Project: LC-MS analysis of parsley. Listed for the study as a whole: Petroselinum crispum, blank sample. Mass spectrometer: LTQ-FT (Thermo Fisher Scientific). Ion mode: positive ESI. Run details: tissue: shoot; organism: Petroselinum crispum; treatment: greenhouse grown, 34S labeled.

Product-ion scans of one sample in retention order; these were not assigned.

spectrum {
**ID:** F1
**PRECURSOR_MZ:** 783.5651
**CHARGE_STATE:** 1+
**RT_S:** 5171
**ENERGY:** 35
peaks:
- 413.7944 (7)
- 496.3435 (4)
- 504.4896 (8)
- 522.3909 (6)
- 604.3727 (5)
- 622.3593 (100)
- 748.5680 (6)
}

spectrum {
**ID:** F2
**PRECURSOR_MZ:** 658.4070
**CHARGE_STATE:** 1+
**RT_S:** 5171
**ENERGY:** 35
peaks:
- 306.3779 (12)
- 337.3019 (24)
- 431.4515 (7)
- 516.8928 (12)
- 517.4969 (100)
- 615.3970 (12)
- 640.5446 (69)
}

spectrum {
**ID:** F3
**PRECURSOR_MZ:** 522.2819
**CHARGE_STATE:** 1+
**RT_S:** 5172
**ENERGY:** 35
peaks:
- 337.2361 (100)
- 504.1237 (14)
}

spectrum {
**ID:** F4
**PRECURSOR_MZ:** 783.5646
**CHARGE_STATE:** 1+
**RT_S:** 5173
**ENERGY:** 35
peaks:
- 363.3103 (6)
- 385.9822 (12)
- 490.0887 (5)
- 503.5810 (7)
- 504.4939 (6)
- 522.1619 (7)
- 593.8200 (5)
- 604.3015 (13)
- 622.3312 (100)
- 682.7124 (6)
- 715.5629 (5)
- 720.8206 (6)
- 748.4471 (7)
- 766.3753 (13)
}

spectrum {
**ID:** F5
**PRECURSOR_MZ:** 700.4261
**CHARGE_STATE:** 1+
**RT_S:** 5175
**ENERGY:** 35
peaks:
- 213.1133 (4)
- 225.0768 (6)
- 233.0599 (6)
- 312.8405 (7)
- 327.9881 (4)
- 331.8512 (8)
- 375.7053 (6)
- 381.1648 (6)
- 410.7173 (7)
- 423.3799 (5)
- 441.9399 (10)
- 445.3509 (4)
- 447.3654 (7)
- 448.0767 (7)
- 457.1515 (5)
- 485.3735 (37)
- 503.4027 (100)
- 521.2972 (29)
- 547.1956 (14)
- 595.5205 (7)
- 609.6539 (9)
- 611.2755 (11)
- 614.3959 (4)
- 625.3656 (8)
- 626.1467 (8)
- 629.6826 (11)
- 647.2860 (8)
- 665.4259 (14)
- 672.5954 (6)
- 677.9991 (17)
- 682.1490 (14)
- 682.9678 (14)
}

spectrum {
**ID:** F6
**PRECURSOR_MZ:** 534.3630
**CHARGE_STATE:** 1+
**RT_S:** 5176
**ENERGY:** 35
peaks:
- 179.9035 (23)
- 181.1558 (11)
- 184.0574 (11)
- 234.0563 (8)
- 243.1375 (15)
- 285.2821 (23)
- 296.2532 (19)
- 310.6995 (8)
- 320.3672 (16)
- 337.4073 (11)
- 344.6756 (14)
- 349.3160 (8)
- 354.7845 (72)
- 355.4278 (14)
- 375.2083 (14)
- 376.7863 (9)
- 404.3185 (19)
- 409.1484 (16)
- 410.3668 (15)
- 413.4043 (10)
- 421.2892 (12)
- 463.0363 (12)
- 465.1638 (15)
- 473.2794 (27)
- 474.1196 (10)
- 475.5234 (13)
- 477.3035 (15)
- 481.2300 (25)
- 485.8201 (10)
- 488.1797 (14)
- 491.1291 (54)
- 498.2725 (28)
- 499.3784 (100)
- 502.4617 (11)
- 515.8555 (88)
- 516.7238 (34)
}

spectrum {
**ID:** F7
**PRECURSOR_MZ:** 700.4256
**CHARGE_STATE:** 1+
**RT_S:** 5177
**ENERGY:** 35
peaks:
- 227.1159 (9)
- 241.0128 (5)
- 271.2222 (25)
- 307.1566 (26)
- 325.2977 (10)
- 337.3969 (6)
- 347.0602 (7)
- 348.9088 (4)
- 351.4086 (12)
- 368.3088 (6)
- 370.6552 (12)
- 389.1832 (7)
- 393.1442 (15)
- 427.3815 (6)
- 429.3904 (7)
- 432.2726 (5)
- 485.4651 (55)
- 503.2359 (100)
- 521.3417 (45)
- 525.3912 (8)
- 531.1185 (8)
- 548.4936 (8)
- 553.3276 (15)
- 567.3116 (6)
- 573.6191 (6)
- 599.2911 (5)
- 610.0650 (6)
- 618.4737 (9)
- 629.5173 (5)
- 640.2352 (15)
- 647.1615 (36)
- 650.5577 (7)
- 665.1851 (9)
- 665.9385 (5)
- 682.0054 (21)
- 682.8753 (25)
}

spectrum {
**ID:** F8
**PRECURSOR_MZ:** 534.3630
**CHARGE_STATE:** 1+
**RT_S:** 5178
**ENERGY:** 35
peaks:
- 191.1392 (11)
- 199.0458 (12)
- 208.9488 (11)
- 222.9382 (13)
- 235.1481 (9)
- 247.8331 (16)
- 257.9601 (12)
- 272.2393 (13)
- 297.3618 (13)
- 301.3235 (11)
- 311.8486 (10)
- 330.2375 (9)
- 335.3391 (23)
- 355.0491 (52)
- 367.9738 (26)
- 393.3941 (20)
- 398.4601 (14)
- 418.3904 (24)
- 434.2629 (18)
- 437.7682 (20)
- 442.2862 (13)
- 460.4828 (9)
- 463.4237 (21)
- 465.7405 (48)
- 473.4011 (13)
- 475.4553 (37)
- 485.4130 (13)
- 490.2870 (49)
- 492.4443 (35)
- 498.7209 (24)
- 499.3337 (91)
- 515.2690 (14)
- 516.3313 (57)
- 517.2973 (100)
- 517.9144 (8)
- 519.5894 (12)
}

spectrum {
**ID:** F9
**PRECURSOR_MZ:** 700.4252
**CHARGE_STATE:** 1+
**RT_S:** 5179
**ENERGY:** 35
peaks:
- 252.9718 (5)
- 261.2784 (5)
- 264.9963 (5)
- 271.0538 (15)
- 307.3444 (8)
- 312.3003 (7)
- 393.4294 (9)
- 399.8157 (9)
- 421.1879 (6)
- 431.4606 (16)
- 445.3275 (13)
- 454.5054 (6)
- 456.2801 (6)
- 485.3784 (80)
- 492.9564 (6)
- 503.3596 (100)
- 511.3203 (6)
- 521.3422 (13)
- 529.3327 (5)
- 531.2297 (6)
- 552.9617 (9)
- 566.4401 (7)
- 588.7072 (6)
- 613.5717 (5)
- 625.8881 (9)
- 629.6531 (5)
- 647.4946 (19)
- 653.5399 (6)
- 663.1138 (8)
- 665.3754 (32)
- 681.5620 (19)
- 682.6403 (20)
- 683.3724 (16)
}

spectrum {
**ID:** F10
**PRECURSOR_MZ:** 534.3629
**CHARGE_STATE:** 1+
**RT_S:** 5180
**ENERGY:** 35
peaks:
- 191.0687 (18)
- 194.2169 (13)
- 217.0461 (10)
- 253.1344 (38)
- 256.1184 (27)
- 297.2455 (15)
- 310.3524 (19)
- 320.3033 (16)
- 321.8351 (13)
- 328.3531 (13)
- 351.2924 (13)
- 355.1357 (66)
- 362.3279 (15)
- 367.2934 (16)
- 375.2894 (22)
- 377.3834 (15)
- 384.0824 (34)
- 395.1349 (10)
- 404.1719 (10)
- 409.1001 (13)
- 436.5341 (23)
- 440.4786 (22)
- 442.4760 (9)
- 446.9630 (16)
- 473.4919 (37)
- 474.3282 (27)
- 475.2991 (22)
- 477.1953 (50)
- 487.9858 (14)
- 498.8111 (23)
- 499.5813 (27)
- 503.8494 (13)
- 514.9155 (16)
- 516.3401 (100)
- 517.3086 (56)
- 518.8418 (19)
}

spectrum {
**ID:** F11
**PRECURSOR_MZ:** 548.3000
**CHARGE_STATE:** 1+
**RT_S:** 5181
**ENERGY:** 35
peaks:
- 233.1299 (10)
- 248.0716 (100)
- 309.2682 (6)
- 398.1647 (4)
- 474.4358 (6)
- 488.5643 (5)
- 499.6028 (4)
- 507.1247 (4)
- 512.5052 (17)
- 513.1101 (5)
- 530.1075 (46)
- 531.2121 (5)
}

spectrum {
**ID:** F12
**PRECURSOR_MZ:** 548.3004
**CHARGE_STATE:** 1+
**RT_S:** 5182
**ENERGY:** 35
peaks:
- 248.2593 (100)
- 294.8744 (5)
- 296.3280 (15)
- 297.3044 (15)
- 301.1581 (7)
- 337.2094 (8)
- 391.3063 (6)
- 404.1617 (9)
- 411.2992 (5)
- 489.3400 (9)
- 498.3267 (5)
- 512.9371 (18)
- 516.5576 (5)
- 529.2148 (8)
- 530.2232 (19)
- 531.0939 (8)
}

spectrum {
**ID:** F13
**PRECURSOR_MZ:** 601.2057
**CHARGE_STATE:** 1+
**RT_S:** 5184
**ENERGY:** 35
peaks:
- 233.0467 (41)
- 245.1305 (20)
- 249.3065 (27)
- 264.1548 (34)
- 286.0445 (19)
- 301.1118 (100)
- 321.3801 (47)
- 325.1495 (27)
- 327.3704 (19)
- 345.1874 (27)
- 366.3994 (28)
- 369.3214 (32)
- 375.2784 (28)
- 380.8362 (29)
- 394.7683 (20)
- 401.1510 (36)
- 414.8143 (26)
- 427.3880 (48)
- 435.7103 (22)
- 450.9750 (46)
- 457.0297 (27)
- 471.4354 (26)
- 476.2156 (29)
- 495.5599 (21)
- 506.7813 (29)
- 508.4766 (33)
- 512.8610 (46)
- 515.0606 (25)
- 515.7208 (21)
- 523.0217 (24)
- 541.3751 (25)
- 554.9817 (85)
- 565.1611 (57)
- 574.2790 (25)
- 582.4030 (59)
- 583.0461 (70)
}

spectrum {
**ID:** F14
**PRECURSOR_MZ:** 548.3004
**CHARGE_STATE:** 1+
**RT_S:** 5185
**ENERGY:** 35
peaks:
- 248.2841 (100)
- 300.9991 (5)
- 316.7593 (4)
- 350.2012 (6)
- 375.1915 (6)
- 380.1962 (5)
- 402.4804 (4)
- 459.5225 (5)
- 488.5645 (11)
- 501.7404 (8)
- 503.3366 (8)
- 504.3901 (5)
- 512.7653 (16)
- 513.4542 (4)
- 516.6707 (5)
- 529.4615 (24)
- 530.3055 (7)
- 531.1287 (8)
}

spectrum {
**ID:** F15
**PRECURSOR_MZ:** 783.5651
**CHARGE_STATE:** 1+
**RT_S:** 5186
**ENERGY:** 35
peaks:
- 223.0403 (11)
- 233.1462 (14)
- 271.0049 (20)
- 324.8619 (14)
- 350.9828 (19)
- 352.1365 (14)
- 398.0678 (10)
- 399.1097 (10)
- 419.3755 (10)
- 434.1028 (19)
- 440.2576 (12)
- 479.3901 (22)
- 482.3592 (10)
- 503.2686 (100)
- 521.5138 (82)
- 538.1591 (21)
- 538.8873 (31)
- 545.4245 (20)
- 547.3925 (10)
- 555.1358 (19)
- 558.0193 (11)
- 573.2669 (17)
- 593.3897 (32)
- 597.6965 (15)
- 599.4380 (20)
- 629.3986 (15)
- 653.2018 (10)
- 695.3162 (12)
- 702.6614 (15)
- 720.0195 (21)
- 722.5206 (20)
- 723.4193 (13)
- 725.4621 (10)
- 727.1807 (16)
- 737.4750 (23)
- 763.4465 (17)
}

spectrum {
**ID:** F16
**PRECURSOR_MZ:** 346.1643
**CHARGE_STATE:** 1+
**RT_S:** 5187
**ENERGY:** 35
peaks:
- 300.9716 (100)
- 309.0728 (6)
- 327.1443 (11)
- 328.2716 (10)
}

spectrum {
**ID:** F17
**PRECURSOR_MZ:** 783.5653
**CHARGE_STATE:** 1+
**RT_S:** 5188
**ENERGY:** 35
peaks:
- 343.3325 (9)
- 355.4262 (9)
- 377.2977 (9)
- 391.4738 (14)
- 392.9441 (18)
- 427.0441 (13)
- 433.3439 (9)
- 450.8930 (9)
- 463.3746 (9)
- 469.0060 (9)
- 491.1525 (28)
- 496.4646 (12)
- 502.5942 (11)
- 503.4683 (58)
- 519.3111 (19)
- 521.3660 (79)
- 525.6249 (16)
- 534.9767 (9)
- 543.2295 (12)
- 565.1198 (11)
- 618.3749 (11)
- 621.4504 (29)
- 625.3547 (9)
- 631.2921 (24)
- 637.3893 (12)
- 642.8978 (27)
- 649.1115 (9)
- 653.1358 (21)
- 661.1691 (21)
- 687.0096 (24)
- 737.2712 (28)
- 742.6213 (8)
- 749.6865 (14)
- 750.9894 (9)
- 760.6518 (21)
- 765.0953 (100)
}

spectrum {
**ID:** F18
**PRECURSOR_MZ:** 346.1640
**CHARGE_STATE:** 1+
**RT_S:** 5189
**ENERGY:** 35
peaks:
- 301.0518 (100)
- 309.1519 (5)
- 327.1870 (11)
- 328.2051 (8)
}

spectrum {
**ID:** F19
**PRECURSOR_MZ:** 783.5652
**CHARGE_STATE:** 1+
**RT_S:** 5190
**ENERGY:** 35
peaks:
- 277.2747 (10)
- 317.1260 (18)
- 353.1419 (13)
- 363.2706 (10)
- 367.3005 (9)
- 385.3064 (17)
- 405.2672 (16)
- 407.0006 (12)
- 409.6534 (25)
- 418.1199 (15)
- 421.0398 (24)
- 439.2205 (11)
- 455.5375 (16)
- 465.3356 (21)
- 482.2307 (14)
- 503.3796 (66)
- 521.3511 (85)
- 535.1630 (28)
- 536.9922 (14)
- 539.1997 (16)
- 550.2470 (12)
- 560.8080 (17)
- 569.5272 (15)
- 591.4305 (17)
- 613.3972 (10)
- 649.4676 (11)
- 651.5537 (23)
- 681.3940 (26)
- 683.4228 (13)
- 695.7172 (9)
- 701.4139 (14)
- 723.1970 (10)
- 748.7330 (12)
- 764.6245 (9)
- 765.4910 (100)
- 766.2031 (11)
}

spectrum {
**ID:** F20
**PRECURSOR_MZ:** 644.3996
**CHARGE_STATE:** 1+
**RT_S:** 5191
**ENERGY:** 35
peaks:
- 215.1877 (8)
- 233.2365 (9)
- 307.1273 (13)
- 429.2577 (16)
- 447.3537 (100)
- 465.2095 (21)
- 591.3240 (44)
- 608.6805 (13)
- 626.0630 (4)
}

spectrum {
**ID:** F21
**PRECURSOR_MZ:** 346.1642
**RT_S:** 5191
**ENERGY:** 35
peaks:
- 301.0993 (100)
- 309.2655 (5)
- 327.1359 (15)
- 328.2766 (13)
}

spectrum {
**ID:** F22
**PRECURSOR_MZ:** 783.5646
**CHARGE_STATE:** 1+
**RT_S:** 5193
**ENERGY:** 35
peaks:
- 235.1150 (4)
- 251.2717 (6)
- 426.1442 (5)
- 433.3724 (4)
- 467.6641 (6)
- 503.4103 (6)
- 518.9754 (4)
- 522.4316 (7)
- 573.5918 (8)
- 578.3545 (8)
- 604.3788 (9)
- 622.3786 (100)
- 710.2739 (4)
- 738.2268 (5)
- 748.5159 (9)
- 766.8541 (8)
}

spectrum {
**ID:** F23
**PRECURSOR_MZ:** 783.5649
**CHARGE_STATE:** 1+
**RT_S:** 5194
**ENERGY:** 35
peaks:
- 294.0664 (5)
- 298.3417 (19)
- 379.2728 (5)
- 419.3414 (5)
- 435.5298 (9)
- 457.0106 (5)
- 474.1968 (5)
- 503.5587 (11)
- 565.3422 (6)
- 594.4255 (10)
- 604.4202 (13)
- 611.6163 (5)
- 622.3889 (100)
- 636.6025 (4)
- 648.4377 (11)
- 653.9900 (15)
- 666.4105 (4)
- 717.0401 (4)
- 720.0777 (4)
- 721.0649 (5)
- 728.7285 (5)
- 748.8277 (13)
- 751.8942 (14)
- 766.2714 (14)
}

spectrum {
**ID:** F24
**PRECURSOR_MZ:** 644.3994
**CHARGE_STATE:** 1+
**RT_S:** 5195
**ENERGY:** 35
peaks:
- 215.2153 (14)
- 307.1768 (9)
- 355.2652 (5)
- 429.3795 (17)
- 447.2576 (100)
- 465.3914 (20)
- 591.3972 (56)
- 608.8890 (7)
- 609.5090 (5)
- 626.6934 (7)
}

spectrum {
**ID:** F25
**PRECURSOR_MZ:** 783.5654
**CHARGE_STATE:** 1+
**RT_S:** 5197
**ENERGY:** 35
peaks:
- 253.1493 (9)
- 266.9955 (15)
- 311.1927 (9)
- 345.1148 (8)
- 375.3604 (5)
- 431.3926 (7)
- 477.1041 (8)
- 504.3824 (28)
- 511.4507 (5)
- 521.3221 (18)
- 522.2211 (7)
- 536.8407 (10)
- 554.3709 (4)
- 564.4637 (4)
- 574.9224 (8)
- 601.6774 (5)
- 622.3266 (100)
- 649.6057 (15)
- 650.9548 (4)
- 651.7997 (4)
- 661.5523 (7)
- 667.5911 (19)
- 684.7803 (8)
- 696.8061 (20)
- 760.0916 (13)
- 766.4504 (20)
}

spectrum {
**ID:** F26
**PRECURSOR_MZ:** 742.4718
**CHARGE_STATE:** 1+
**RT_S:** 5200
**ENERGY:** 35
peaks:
- 263.1502 (27)
- 283.1393 (59)
- 295.2567 (79)
- 307.2567 (76)
- 328.0480 (37)
- 335.2683 (37)
- 336.2476 (42)
- 353.9828 (49)
- 356.3565 (17)
- 371.0754 (27)
- 373.8781 (27)
- 375.2291 (64)
- 379.1443 (27)
- 385.9089 (76)
- 401.3000 (25)
- 410.1603 (47)
- 413.3467 (56)
- 442.1218 (98)
- 482.2886 (54)
- 498.1169 (90)
- 530.4678 (88)
- 547.3655 (80)
- 558.3256 (55)
- 608.9327 (25)
- 643.3265 (75)
- 652.2429 (32)
- 661.0817 (37)
- 663.9694 (49)
- 678.2506 (100)
- 695.9512 (49)
- 701.2658 (49)
- 705.2209 (35)
- 714.4204 (37)
- 724.3865 (78)
- 725.2759 (35)
}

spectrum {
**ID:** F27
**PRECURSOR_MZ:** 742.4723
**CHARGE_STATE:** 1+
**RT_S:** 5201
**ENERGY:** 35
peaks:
- 245.0386 (10)
- 256.7954 (20)
- 268.2255 (18)
- 274.8713 (7)
- 292.9984 (14)
- 311.3431 (38)
- 352.9956 (10)
- 355.3273 (13)
- 359.1591 (16)
- 362.1725 (20)
- 397.1778 (14)
- 456.2903 (20)
- 461.5340 (25)
- 512.2162 (8)
- 519.8475 (19)
- 552.1650 (21)
- 574.4740 (12)
- 580.7115 (27)
- 587.2280 (13)
- 599.7435 (17)
- 609.5803 (12)
- 668.3573 (16)
- 674.1216 (10)
- 678.0052 (20)
- 683.2066 (22)
- 698.3640 (13)
- 706.2626 (28)
- 719.0118 (30)
- 722.3213 (12)
- 724.3807 (100)
}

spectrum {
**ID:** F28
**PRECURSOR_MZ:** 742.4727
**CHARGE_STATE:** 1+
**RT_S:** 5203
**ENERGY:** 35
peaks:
- 276.1375 (19)
- 279.2645 (27)
- 322.2204 (13)
- 323.0016 (18)
- 333.0209 (53)
- 369.2908 (62)
- 408.1935 (26)
- 412.2389 (39)
- 425.1905 (13)
- 427.2230 (26)
- 443.2016 (13)
- 445.2145 (40)
- 475.1727 (32)
- 480.3047 (76)
- 497.5970 (23)
- 512.1858 (43)
- 512.9153 (26)
- 515.2736 (27)
- 516.4080 (27)
- 517.2888 (43)
- 524.2966 (81)
- 549.9398 (18)
- 562.0854 (36)
- 567.8073 (27)
- 584.3361 (18)
- 612.2562 (18)
- 627.4766 (32)
- 629.2535 (24)
- 632.5484 (27)
- 663.5002 (18)
- 673.0931 (56)
- 679.3414 (18)
- 693.3289 (18)
- 694.4369 (42)
- 724.2589 (100)
- 725.0267 (74)
}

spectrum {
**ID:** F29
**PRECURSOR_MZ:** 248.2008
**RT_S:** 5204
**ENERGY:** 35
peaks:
- 104.9264 (47)
- 121.9341 (100)
}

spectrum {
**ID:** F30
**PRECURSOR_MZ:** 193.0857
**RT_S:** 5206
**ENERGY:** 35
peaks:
- 160.9234 (100)
}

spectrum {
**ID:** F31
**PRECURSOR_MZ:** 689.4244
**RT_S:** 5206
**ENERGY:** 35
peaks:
- 455.4238 (4)
- 509.5433 (5)
- 527.4148 (100)
- 539.5513 (5)
- 543.4890 (5)
- 551.4544 (7)
- 581.3093 (5)
- 635.4425 (13)
- 653.2403 (16)
- 671.5164 (30)
}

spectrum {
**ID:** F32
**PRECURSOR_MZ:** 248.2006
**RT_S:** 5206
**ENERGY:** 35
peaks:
- 104.9882 (48)
- 121.9297 (100)
}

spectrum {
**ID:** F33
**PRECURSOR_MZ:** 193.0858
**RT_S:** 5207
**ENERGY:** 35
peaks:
- 160.9082 (100)
}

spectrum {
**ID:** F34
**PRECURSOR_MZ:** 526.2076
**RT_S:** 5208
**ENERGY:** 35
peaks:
- 235.0379 (11)
- 236.8302 (12)
- 240.0443 (23)
- 253.9400 (9)
- 257.3034 (15)
- 267.2312 (13)
- 278.2640 (16)
- 282.0775 (14)
- 284.1500 (11)
- 286.0912 (23)
- 291.0504 (12)
- 293.1268 (12)
- 312.3749 (13)
- 318.2662 (10)
- 351.4048 (10)
- 352.2179 (11)
- 372.4594 (13)
- 380.3382 (15)
- 383.7249 (13)
- 419.3363 (23)
- 428.2164 (11)
- 451.9979 (32)
- 463.2883 (17)
- 465.8670 (22)
- 478.4120 (100)
- 479.4277 (72)
- 480.9158 (25)
- 490.0681 (17)
- 491.1994 (11)
- 496.3934 (41)
- 497.5951 (73)
- 503.0413 (10)
- 507.3422 (47)
- 508.3452 (71)
- 509.3103 (24)
- 517.4672 (24)
}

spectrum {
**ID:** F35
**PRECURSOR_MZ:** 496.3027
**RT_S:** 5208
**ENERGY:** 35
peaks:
- 184.0992 (33)
- 478.3259 (100)
}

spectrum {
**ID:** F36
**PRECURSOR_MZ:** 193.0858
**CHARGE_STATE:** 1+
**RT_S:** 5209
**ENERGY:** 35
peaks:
- 160.9745 (100)
}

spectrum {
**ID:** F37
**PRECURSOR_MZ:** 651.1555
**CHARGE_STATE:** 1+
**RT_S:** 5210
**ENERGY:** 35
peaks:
- 271.0627 (100)
- 433.2668 (4)
- 519.1614 (67)
- 565.0816 (6)
- 633.2747 (5)
}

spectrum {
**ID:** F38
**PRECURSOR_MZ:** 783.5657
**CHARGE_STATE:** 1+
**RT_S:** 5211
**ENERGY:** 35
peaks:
- 287.1425 (13)
- 332.1565 (19)
- 345.2930 (16)
- 349.0939 (17)
- 391.3422 (8)
- 398.2130 (12)
- 405.2601 (38)
- 413.3568 (12)
- 490.5453 (20)
- 493.4066 (20)
- 503.2324 (100)
- 521.3403 (46)
- 535.3165 (21)
- 537.5297 (19)
- 539.1153 (26)
- 547.0000 (17)
- 569.3043 (15)
- 595.4024 (12)
- 603.4863 (57)
- 611.5627 (11)
- 620.2358 (17)
- 655.6804 (51)
- 656.9419 (17)
- 662.3398 (13)
- 697.3483 (26)
- 723.1782 (11)
- 736.8383 (31)
- 749.5999 (16)
}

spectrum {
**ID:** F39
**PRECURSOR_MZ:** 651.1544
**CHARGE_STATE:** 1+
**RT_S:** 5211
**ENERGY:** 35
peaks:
- 271.0977 (100)
- 433.0458 (5)
- 519.1359 (60)
- 565.1063 (9)
}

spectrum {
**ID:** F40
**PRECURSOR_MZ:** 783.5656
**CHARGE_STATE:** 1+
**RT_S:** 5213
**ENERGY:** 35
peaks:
- 286.0288 (16)
- 316.9588 (13)
- 369.3380 (18)
- 393.3389 (14)
- 399.2049 (17)
- 423.2343 (15)
- 435.3939 (18)
- 453.3194 (24)
- 454.1084 (35)
- 473.3354 (26)
- 477.2938 (27)
- 479.2307 (13)
- 492.4360 (12)
- 503.4374 (69)
- 507.0499 (16)
- 515.3719 (22)
- 519.0790 (31)
- 521.2844 (100)
- 523.1280 (25)
- 526.2477 (15)
- 553.2885 (16)
- 563.2983 (16)
- 565.2618 (25)
- 576.4755 (13)
- 578.8115 (42)
- 603.6837 (14)
- 611.4100 (31)
- 621.6667 (29)
- 650.9944 (13)
- 657.3768 (29)
- 663.5478 (24)
- 666.8474 (15)
- 723.1735 (16)
- 739.4254 (41)
- 748.2928 (13)
- 765.3362 (15)
}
